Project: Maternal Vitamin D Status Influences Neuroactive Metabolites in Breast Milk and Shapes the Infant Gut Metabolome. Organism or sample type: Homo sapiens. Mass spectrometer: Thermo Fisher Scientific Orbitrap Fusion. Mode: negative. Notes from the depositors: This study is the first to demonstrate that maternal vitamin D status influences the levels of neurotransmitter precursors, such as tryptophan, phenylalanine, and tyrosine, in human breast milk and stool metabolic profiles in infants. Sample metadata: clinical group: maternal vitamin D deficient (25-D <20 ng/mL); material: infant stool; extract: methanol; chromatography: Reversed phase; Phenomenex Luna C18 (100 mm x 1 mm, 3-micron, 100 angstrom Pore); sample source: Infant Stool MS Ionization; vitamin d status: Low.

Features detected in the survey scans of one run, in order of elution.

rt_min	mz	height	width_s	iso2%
17.84	178.8430	2.9e4	155	-
17.85	112.9855	8.2e4	5	-
17.86	187.1340	1.6e4	9	-
17.87	117.0192	5.4e4	4	-
17.89	117.9286	3.8e4	2	-
17.89	465.3221	1.5e4	8	-
17.90	346.2053	2.4e4	10	-
17.92	362.9559	2.1e4	8	-
17.92	318.9905	1.5e4	22	-
17.93	362.9827	2.5e4	23	-
17.94	485.2214	1.9e4	26	-
17.95	567.3169	2.6e4	8	-
17.95	463.3064	1.6e4	8	-
17.98	117.0192	5.6e4	5	-
17.98	388.0823	1.9e4	7	-
17.99	476.2710	3.3e4	9	-
17.99	507.2052	1.5e4	9	-
17.99	342.1740	3.2e4	9	-
18.01	475.2676	1.1e5	9	-
18.01	443.2569	1.0e5	9	34
18.01	552.2029	8.8e4	9	-
18.01	525.2162	3.5e4	9	-
18.01	555.2105	2.4e4	10	-
18.02	117.0192	5.4e4	7	-
18.04	405.2651	1.9e4	9	-
18.04	503.2682	1.8e4	10	-
18.05	453.3083	1.6e4	7	-
18.07	573.2370	2.0e4	12	-
18.08	443.1744	2.9e4	13	-
18.13	117.0192	5.8e4	7	-
18.14	129.0557	7.4e4	41	-
18.15	188.0928	2.6e4	8	-
18.16	176.8433	3.4e4	404	-
18.16	255.2330	2.9e4	8	-
18.16	225.8973	2.9e4	87	-
18.16	144.1029	1.6e4	7	-
18.17	117.9286	4.1e4	17	-
18.18	144.0666	6.6e4	17	-
18.20	468.3330	2.1e4	9	-
18.20	318.9684	1.6e4	19	-
18.20	373.9529	1.5e4	8	-
18.21	611.3796	2.3e4	14	-
18.22	296.1191	2.3e4	37	-
18.24	605.3327	2.1e4	11	-
18.25	362.9555	2.4e4	16	-
18.25	279.1601	1.6e4	9	-
18.26	253.1446	1.6e4	10	-
18.26	318.9691	1.5e4	16	-
18.27	145.0506	4.2e4	8	-
18.27	362.9561	2.6e4	17	-
18.28	311.1863	3.3e4	9	-
18.28	146.9233	2.1e4	97	-
18.29	362.9585	1.6e4	3	-
18.31	112.9855	8.7e4	21	-
18.32	259.1915	4.0e4	9	-
18.33	117.0192	5.6e4	8	-
18.34	497.3484	1.2e5	19	-
18.34	240.0666	3.0e4	8	-
18.34	362.9824	2.5e4	4	-
18.35	353.2330	1.8e4	16	-
18.36	174.9561	7.0e4	32	-
18.37	146.9233	2.0e4	9	-
18.39	362.9827	2.5e4	10	-
18.40	117.9286	4.4e4	3	-
18.41	491.2862	2.0e4	8	-
18.41	117.0192	5.5e4	7	-
18.41	368.1896	3.2e4	9	-
18.41	323.2225	3.0e4	8	-
18.41	607.3484	2.9e4	10	-
18.41	318.9686	1.5e4	10	-
18.42	223.1339	1.8e4	9	-
18.45	281.2485	2.8e4	8	-
18.47	144.0666	6.5e4	10	-
18.47	362.9557	2.6e4	6	-
18.48	117.0192	5.6e4	4	-
18.48	459.1693	1.6e4	15	-
18.51	280.9829	2.5e4	1287	-
18.52	112.9855	8.8e4	16	-
18.53	174.9561	6.8e4	11	-
18.53	581.2401	3.1e4	8	-
18.53	202.0715	1.7e4	3	-
18.55	144.0666	6.1e4	12	-
18.55	294.1037	1.8e4	57	-
18.56	192.9288	3.3e4	128	-
18.56	318.9704	1.5e4	6	-
18.57	146.9233	2.0e4	11	-
18.58	481.3170	2.2e4	9	-
18.59	468.2141	2.8e4	24	-
18.59	362.9830	2.4e4	14	-
18.60	337.1670	1.5e4	28	-
18.61	112.9856	8.1e4	5	-
18.61	146.9386	5.3e4	48	-
18.62	467.2108	1.1e5	22	-
18.62	429.1950	4.6e4	14	-
18.62	117.9286	4.2e4	4	-
18.63	362.9576	2.3e4	2	-
18.66	443.1743	2.6e4	15	-
18.66	362.9554	2.4e4	16	-
18.67	313.2383	8.6e4	11	-
18.68	117.9286	4.3e4	3	-
18.69	362.9843	2.4e4	4	-
18.71	609.3638	1.9e4	10	-
18.72	329.2330	1.8e4	12	-
18.72	375.2384	4.7e4	9	-
18.72	415.2634	2.0e4	8	-
18.73	611.3795	6.3e4	11	-
18.76	531.2998	4.9e4	27	-
18.76	362.9827	2.6e4	13	-
18.76	612.3829	2.5e4	11	-
18.77	146.9233	2.3e4	17	-
18.78	362.9556	2.3e4	8	-
18.79	190.9284	8.7e4	76	-
18.79	144.0666	6.6e4	15	-
18.79	117.0192	5.2e4	6	-
18.80	242.1479	1.9e4	14	-
18.81	202.0716	1.6e4	4	-
18.81	532.3031	1.7e4	24	-
18.83	309.1706	5.5e4	10	-
18.84	447.2598	5.7e4	10	-
18.84	257.1759	1.8e4	16	-
18.86	362.9562	2.3e4	6	-
18.87	318.9683	1.5e4	12	-
18.87	117.9286	4.5e4	9	-
18.87	362.9564	2.4e4	7	-
18.92	117.0192	5.5e4	10	-
18.92	145.0506	3.9e4	5	-
18.93	180.9894	2.1e4	708	-
18.95	129.0557	7.0e4	38	-
18.95	362.9831	2.4e4	5	-
18.96	174.9561	6.7e4	13	-
18.98	145.0506	3.9e4	4	-
18.98	362.9556	2.6e4	22	-
19.00	446.2369	1.7e4	10	-
19.04	145.0506	3.8e4	3	-
19.05	433.2804	2.2e4	9	-
19.06	117.0192	5.5e4	14	-
19.07	335.0509	1.6e4	8	-
19.09	539.3496	5.7e4	10	-
19.09	473.2754	2.2e4	14	-
19.10	145.0506	3.5e4	3	-
19.11	362.9827	2.7e4	27	-
19.12	436.2783	2.0e4	8	-
19.13	573.3194	1.7e4	8	-
19.14	605.3304	2.2e4	10	-
19.14	435.2750	5.9e4	8	-
19.15	207.1390	9.7e4	16	-
19.16	145.0506	3.8e4	4	-
19.17	117.9286	4.0e4	2	-
19.20	190.9284	9.4e4	18	-
19.20	293.1047	2.3e4	17	-
19.22	309.1706	1.1e5	10	-
19.23	174.9561	6.4e4	5	-
19.26	115.9206	3.2e4	117	-
19.26	617.2932	1.7e4	18	-
19.27	472.3642	2.4e4	8	-
19.28	146.9233	2.2e4	7	-
19.29	162.9824	4.2e4	168	-
19.31	145.0506	3.9e4	15	-
19.32	117.0192	5.3e4	7	-
19.33	117.9286	4.5e4	4	-
19.34	362.9554	2.7e4	9	-
19.34	318.9684	1.7e4	15	-
19.35	174.9561	6.4e4	28	-
19.36	530.2794	2.4e4	11	-
19.37	180.8400	2.2e4	230	-
19.39	117.9286	4.5e4	12	-
19.44	410.2213	8.0e4	11	39
19.44	192.9288	4.1e4	114	-
19.45	362.9584	1.6e4	7	-
19.46	112.9855	9.4e4	28	-
19.46	129.0557	6.4e4	6	-
19.46	146.9233	1.9e4	5	-
19.47	362.9561	2.3e4	20	-
19.48	117.0192	5.4e4	12	-
19.49	492.1807	4.6e4	11	-
19.50	145.0506	3.5e4	3	-
19.52	145.9307	7.1e4	27	-
19.54	145.0505	3.7e4	2	-
19.55	190.9284	9.2e4	24	-
19.55	129.0557	6.1e4	3	-
19.56	117.9286	4.4e4	10	-
19.56	362.9827	2.7e4	14	-
19.56	473.2755	2.3e4	8	-
19.57	431.1838	4.6e4	9	-
19.58	287.2228	8.4e4	8	-
19.60	117.0192	4.9e4	3	-
19.60	362.9553	2.4e4	5	-
19.60	318.9685	1.5e4	20	-
19.61	238.0721	1.9e4	7	-
19.63	129.0557	6.9e4	6	-
19.63	405.2674	2.0e4	84	-
19.64	511.2735	1.7e4	30	-
19.66	145.0506	4.0e4	18	-
19.67	239.1289	2.8e4	13	-
19.67	362.9829	2.4e4	9	-
19.69	146.9233	2.1e4	6	-
19.70	362.9559	2.5e4	9	-
19.72	190.9284	9.1e4	15	-
19.72	144.0666	6.1e4	65	-
19.74	362.9559	2.3e4	6	-
